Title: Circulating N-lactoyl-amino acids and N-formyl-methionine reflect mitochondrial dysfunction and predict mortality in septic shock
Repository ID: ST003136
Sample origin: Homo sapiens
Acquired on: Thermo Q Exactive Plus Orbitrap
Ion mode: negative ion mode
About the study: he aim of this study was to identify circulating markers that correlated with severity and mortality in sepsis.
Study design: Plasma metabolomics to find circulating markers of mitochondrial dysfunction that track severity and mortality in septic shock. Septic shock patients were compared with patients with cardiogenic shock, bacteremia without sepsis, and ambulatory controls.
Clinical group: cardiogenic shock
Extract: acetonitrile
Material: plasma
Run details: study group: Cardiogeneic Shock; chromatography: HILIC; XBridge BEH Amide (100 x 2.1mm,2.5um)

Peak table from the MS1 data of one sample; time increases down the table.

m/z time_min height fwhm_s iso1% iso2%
271.070 5.63 4.3e5 6 - -
350.870 5.63 2.6e5 9 - -
492.855 5.63 2.4e5 16 - -
116.960 5.63 2.4e5 7 - -
221.031 5.63 2.4e5 5 - -
238.093 5.63 2.1e5 8 - -
268.104 5.63 2.0e5 13 - -
91.030 5.63 1.9e5 5 - -
286.060 5.63 1.9e5 3 - -
267.091 5.63 1.6e5 7 - -
394.859 5.63 1.6e5 15 - -
244.113 5.63 1.3e5 16 - -
155.924 5.63 1.3e5 9 - -
214.960 5.63 1.3e5 5 - -
144.067 5.63 1.0e5 17 - -
292.081 5.63 8.1e4 5 - -
163.061 5.63 5.5e4 6 - -
139.051 5.63 4.2e4 5 - -
110.036 5.63 3.7e4 8 - -
327.153 5.65 6.5e5 6 - -
199.001 5.65 6.4e5 6 - -
271.114 5.65 4.3e5 14 - -
318.096 5.65 4.1e5 5 - -
277.134 5.65 3.6e5 14 - -
211.075 5.65 2.2e5 8 - -
157.059 5.65 2.0e5 8 - -
196.926 5.65 1.9e5 9 - -
394.955 5.65 1.7e5 5 - -
351.961 5.65 1.4e5 5 - -
296.882 5.65 1.4e5 12 - -
155.046 5.65 1.4e5 7 - -
314.005 5.65 1.4e5 6 - -
274.124 5.65 1.3e5 9 - -
411.983 5.65 1.1e5 5 - -
208.065 5.65 1.1e5 7 - -
425.130 5.65 1.1e5 5 - -
191.056 5.65 9.5e4 7 - -
90.010 5.65 8.0e4 26 - -
492.837 5.65 7.8e4 19 - -
293.176 5.65 5.2e4 9 - -
